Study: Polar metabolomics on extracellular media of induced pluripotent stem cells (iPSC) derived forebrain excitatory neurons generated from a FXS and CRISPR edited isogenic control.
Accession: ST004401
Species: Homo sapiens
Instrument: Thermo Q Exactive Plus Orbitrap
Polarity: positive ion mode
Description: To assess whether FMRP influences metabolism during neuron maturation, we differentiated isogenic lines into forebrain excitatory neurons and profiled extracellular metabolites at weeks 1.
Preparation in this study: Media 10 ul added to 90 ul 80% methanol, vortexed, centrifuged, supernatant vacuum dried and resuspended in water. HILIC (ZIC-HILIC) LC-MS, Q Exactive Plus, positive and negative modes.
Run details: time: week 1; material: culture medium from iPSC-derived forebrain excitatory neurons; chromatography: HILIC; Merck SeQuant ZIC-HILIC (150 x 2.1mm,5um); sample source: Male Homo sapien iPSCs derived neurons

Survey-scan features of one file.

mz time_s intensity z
232.169 457 2.7e4 -
156.138 457 2.5e4 -
120.056 459 2.1e5 -
144.102 459 2.0e5 -
183.087 459 1.2e5 -
129.055 459 1.1e5 -
87.092 459 1.1e5 -
134.081 459 8.5e4 -
304.087 459 6.5e4 -
114.128 459 5.4e4 -
160.076 459 3.7e4 -
194.081 459 2.5e4 -
246.097 460 2.8e5 -
234.097 460 2.6e5 -
182.033 460 7.4e4 -
216.087 460 6.6e4 -
188.092 460 4.9e4 -
83.050 460 4.3e4 -
353.207 460 4.2e4 -
110.097 460 3.8e4 -
193.108 460 3.3e4 -
136.112 460 3.0e4 -
212.105 462 1.6e5 -
196.097 462 9.9e4 -
137.082 462 9.7e4 -
152.107 462 4.9e4 -
194.137 462 3.8e4 -
199.108 462 3.3e4 -
116.082 462 3.3e4 -
174.957 462 3.2e4 -
144.066 463 4.3e5 -
190.107 463 2.4e5 -
101.108 463 2.2e5 -
347.094 463 1.6e5 -
284.134 463 9.6e4 -
137.071 463 8.0e4 -
234.185 463 7.0e4 -
428.275 463 6.8e4 -
388.342 463 5.3e4 -
164.093 463 4.5e4 -
237.164 463 4.1e4 -
153.066 463 4.1e4 -
112.087 464 4.5e5 -
98.072 464 4.2e5 -
326.082 464 2.8e5 -
175.098 464 5.1e4 -
445.128 464 4.1e4 -
132.056 464 3.6e4 -
178.098 464 3.4e4 -
172.169 464 3.0e4 -
118.082 466 1.2e5 -
515.188 466 1.0e5 -
120.091 466 8.9e4 -
127.050 466 6.9e4 -
461.105 466 5.9e4 -
184.058 466 5.0e4 -
174.087 466 4.6e4 -
116.090 466 4.3e4 -
97.076 467 4.0e5 -
299.052 467 2.4e5 -
120.060 467 2.0e5 -
320.074 467 1.3e5 -
198.043 467 1.2e5 -
261.121 467 1.1e5 -
183.160 467 6.6e4 -
288.191 467 6.6e4 -
423.145 467 5.7e4 -
220.061 467 5.4e4 -
439.123 467 5.0e4 -
154.123 467 4.2e4 -
120.080 469 4.4e5 -
120.061 469 4.1e5 -
305.069 469 1.6e5 -
440.093 469 1.1e5 -
318.097 469 7.6e4 -
133.076 469 6.9e4 -
262.091 469 5.8e4 -
239.049 469 5.6e4 -
140.107 469 4.5e4 -
197.129 469 4.1e4 -
190.051 470 3.0e5 -
195.080 470 2.9e5 1
182.085 470 2.4e5 -
198.080 470 1.8e5 -
402.133 470 1.2e5 -
217.062 472 4.3e5 -
222.116 472 2.5e5 -
142.048 472 2.0e5 -
120.051 472 1.9e5 -
316.100 472 1.4e5 -
283.132 472 1.1e5 -
277.062 472 1.0e5 -
170.129 472 7.7e4 -
154.053 472 6.3e4 -
186.160 472 6.0e4 -
118.075 472 5.5e4 -
150.066 472 5.2e4 -
155.013 472 4.2e4 -
166.123 472 3.7e4 -
261.088 473 4.5e5 -
98.060 473 4.1e5 -
380.151 473 3.9e5 1
214.067 473 3.7e5 -
161.092 473 2.5e5 -
391.101 473 1.8e5 -
414.101 473 1.5e5 -
173.041 473 1.4e5 -
153.102 473 1.3e5 -
204.066 473 1.3e5 -
244.098 473 1.2e5 -
103.052 473 1.1e5 -
106.069 473 1.1e5 -
77.071 473 9.0e4 -
383.217 473 8.7e4 -
245.057 473 8.7e4 -
330.096 473 8.6e4 -
233.044 473 8.6e4 -
75.057 473 8.4e4 -
85.029 473 8.1e4 -
400.244 473 7.8e4 -
458.065 473 7.3e4 -
76.040 473 7.0e4 -
147.085 473 6.8e4 -
423.183 473 6.6e4 -
154.049 473 6.6e4 -
390.105 473 5.6e4 -
358.197 473 5.2e4 -
141.983 473 4.9e4 -
335.157 473 4.9e4 -
416.097 473 4.7e4 -
169.076 473 4.7e4 -
144.113 473 4.1e4 -
230.045 475 3.9e5 -
121.063 475 3.8e5 -
124.079 475 3.4e5 -
396.129 475 2.8e5 -
214.012 475 2.0e5 -
251.017 475 2.0e5 -
206.991 475 1.5e5 -
436.084 475 1.3e5 -
213.094 475 1.3e5 -
196.039 475 1.3e5 -
253.013 475 1.0e5 -
274.071 475 1.0e5 -
295.043 475 1.0e5 -
424.115 475 9.7e4 -
537.156 475 8.5e4 -
180.062 475 8.0e4 -
144.993 475 7.8e4 -
272.999 475 7.7e4 -
277.070 475 7.3e4 -
235.074 475 6.6e4 -
170.092 475 6.2e4 -
366.109 475 6.1e4 -
179.093 475 6.0e4 -
502.276 475 5.8e4 -
208.986 475 5.4e4 -
100.051 475 4.1e4 -
134.118 475 3.7e4 -
319.093 476 2.3e5 -
193.095 476 1.8e5 -
212.085 476 1.7e5 -
317.025 476 1.2e5 -
283.075 476 1.2e5 -
189.018 476 9.5e4 -
167.090 476 8.6e4 -
418.098 476 7.0e4 -
121.084 476 6.8e4 -
494.162 476 6.8e4 -
472.178 476 6.7e4 -
261.093 476 6.3e4 -
244.079 476 6.0e4 -
438.079 476 6.0e4 -
172.986 476 5.1e4 -
180.003 476 5.0e4 -
139.988 477 1.5e5 -
120.057 477 1.4e5 -
257.147 477 1.2e5 -
212.128 477 9.8e4 -
353.122 477 6.9e4 -
109.101 477 4.8e4 -
343.153 477 3.5e4 -
195.113 479 7.3e4 -
237.076 479 6.6e4 -
261.030 479 4.3e4 -
202.107 480 2.4e5 -
375.117 480 2.3e5 -
236.081 480 1.3e5 -
314.084 480 7.5e4 -
174.112 480 5.1e4 -
428.275 480 4.9e4 -
142.098 480 4.9e4 -
235.180 482 1.5e5 -
128.082 482 9.4e4 -
414.133 482 8.5e4 -
160.097 482 7.8e4 -
165.102 482 7.8e4 -
190.071 482 7.2e4 -
184.097 483 2.8e5 -
228.086 483 1.7e5 -
126.091 483 1.4e5 -
111.069 483 1.3e5 -
176.092 483 1.2e5 -
319.133 483 1.1e5 -
206.025 483 1.1e5 -
141.066 483 1.1e5 -
392.151 483 9.6e4 -
353.036 483 9.5e4 -
279.170 483 8.8e4 -
135.092 483 7.8e4 -
286.071 483 7.5e4 -
210.076 483 5.6e4 -
238.092 483 5.2e4 -
166.134 483 5.1e4 -
223.119 483 3.7e4 -
156.042 485 4.5e5 -
152.071 485 1.2e5 -
118.083 485 1.1e5 -
133.063 485 1.0e5 -
110.067 485 9.6e4 -
89.108 485 9.1e4 -
296.066 485 9.1e4 -
151.087 485 8.9e4 -
179.056 485 8.7e4 -
163.098 485 8.1e4 -
167.118 485 8.0e4 -
217.170 485 6.2e4 -
154.087 486 1.2e5 -
154.098 486 1.2e5 -
194.033 486 1.1e5 -
287.028 486 1.0e5 -
99.092 486 9.4e4 -
275.103 486 8.6e4 -
124.041 486 7.8e4 -
187.108 486 6.3e4 -
140.986 486 5.9e4 -
176.029 486 5.8e4 -
227.102 486 5.8e4 -
94.062 487 1.8e5 -
411.128 487 9.1e4 -
169.134 487 8.2e4 -
300.119 487 5.6e4 -
600.283 487 4.8e4 -
389.047 489 4.6e5 -
390.045 489 2.1e5 -
391.043 489 1.9e5 -
405.199 489 1.6e5 -
194.077 489 1.0e5 -
162.102 489 8.7e4 -
123.092 489 8.1e4 -
254.021 489 7.3e4 -
600.135 489 7.2e4 -
168.102 489 7.0e4 -
156.089 489 7.0e4 -
164.070 489 6.6e4 -
82.066 489 6.1e4 -
83.050 489 5.9e4 -
134.118 489 5.1e4 -
175.144 489 4.6e4 -
331.111 490 4.1e5 1
216.066 490 2.6e5 -
203.223 490 1.6e5 -
118.091 490 1.2e5 -
220.040 490 1.1e5 -
184.079 490 8.5e4 -
181.028 490 7.9e4 -
179.118 490 7.4e4 -
112.076 490 7.0e4 -
288.191 490 5.7e4 -
461.139 490 5.5e4 -
301.044 490 5.3e4 -
150.091 490 5.2e4 -
144.982 492 3.9e5 -
114.066 492 1.8e5 -
204.087 492 1.6e5 -
154.050 492 9.5e4 -
156.094 492 9.1e4 -
148.087 492 9.0e4 -
164.082 492 7.3e4 -
340.111 492 6.0e4 -
72.045 492 5.9e4 -
178.067 492 5.3e4 -
225.124 492 3.9e4 -
138.103 493 3.1e5 -
81.045 493 2.9e5 -
220.108 493 2.0e5 -
198.076 493 1.5e5 -
212.104 493 1.5e5 -
166.097 493 1.4e5 -
156.066 493 1.2e5 -
348.070 493 1.2e5 -
557.099 493 1.2e5 -
184.060 493 1.1e5 -
150.103 493 1.1e5 -
168.066 493 1.0e5 -
149.071 493 8.8e4 -
121.076 493 8.5e4 -
291.118 493 8.5e4 -
238.118 493 8.3e4 -
156.058 493 8.0e4 -
183.113 493 6.8e4 -
133.097 493 4.1e4 -
156.070 495 3.7e5 -
402.128 495 2.4e5 -
109.076 495 2.1e5 -
337.096 495 1.6e5 -
182.093 495 1.5e5 -
124.041 495 1.2e5 -
112.040 495 1.1e5 -
140.002 495 9.2e4 -
229.118 495 7.3e4 -
156.014 495 6.7e4 -
130.034 495 6.5e4 -
349.109 495 6.4e4 -
178.097 495 4.5e4 -
147.070 496 3.5e5 -
315.115 496 2.0e5 -
353.074 496 1.2e5 -
165.051 496 9.9e4 -
365.086 496 8.8e4 -
340.092 496 7.5e4 -
163.086 496 6.1e4 -
381.045 496 5.5e4 -
197.129 496 5.5e4 -
156.049 496 4.9e4 -
142.123 498 3.4e5 -
367.066 498 2.9e5 -
331.092 498 2.0e5 -
358.065 498 1.5e5 -
85.029 498 1.3e5 -
110.068 498 1.2e5 -
156.057 498 9.9e4 -
210.072 498 9.7e4 -
324.115 498 8.6e4 -
140.071 498 7.7e4 -
382.042 498 7.5e4 -
181.097 498 6.9e4 -
114.128 498 6.3e4 -
85.042 498 6.3e4 -
527.141 498 5.9e4 -
91.095 498 4.9e4 -
215.158 498 4.0e4 -
209.033 499 2.6e5 -
185.032 499 1.8e5 -
80.050 499 1.7e5 -
186.076 499 1.3e5 -
126.022 499 1.2e5 -
156.087 499 9.6e4 -
346.097 499 9.1e4 -
133.076 499 6.8e4 -
185.128 499 5.8e4 -
315.127 499 5.6e4 -
169.986 499 5.4e4 -
201.160 499 3.9e4 -
156.068 500 1.8e5 -
380.047 500 1.4e5 -
359.091 500 1.2e5 -
146.060 500 4.0e4 -
253.023 502 1.9e5 -
82.053 502 1.9e5 -
146.092 502 1.9e5 -
369.061 502 1.4e5 -
226.050 502 1.2e5 -
238.092 503 1.0e5 -
130.065 503 9.5e4 -
200.066 503 6.2e4 -
212.106 503 5.0e4 -
104.037 503 4.5e4 -
345.075 503 4.1e4 -
290.084 505 4.5e5 1
87.056 505 1.9e5 -
142.134 505 1.6e5 -
250.093 505 1.5e5 -
255.097 505 1.2e5 -
155.043 505 9.5e4 -
225.087 505 8.8e4 -
260.074 505 6.9e4 -
239.113 505 6.5e4 -
131.082 505 4.8e4 -
96.958 505 4.1e4 -
218.103 505 3.6e4 -
177.025 506 2.0e5 -
202.097 506 1.3e5 -
211.029 506 1.1e5 -
255.018 506 8.6e4 -
180.102 506 8.4e4 -
116.035 506 6.7e4 -
168.113 506 6.5e4 -
180.044 506 5.9e4 -
187.108 506 5.3e4 -
220.082 506 4.1e4 -
353.207 506 3.6e4 -
111.092 508 4.1e5 -
731.164 508 2.5e5 1
381.079 508 1.5e5 -
136.087 508 1.4e5 -
118.082 508 1.2e5 -
312.066 508 1.2e5 -
211.108 508 1.2e5 -
153.066 508 1.1e5 -
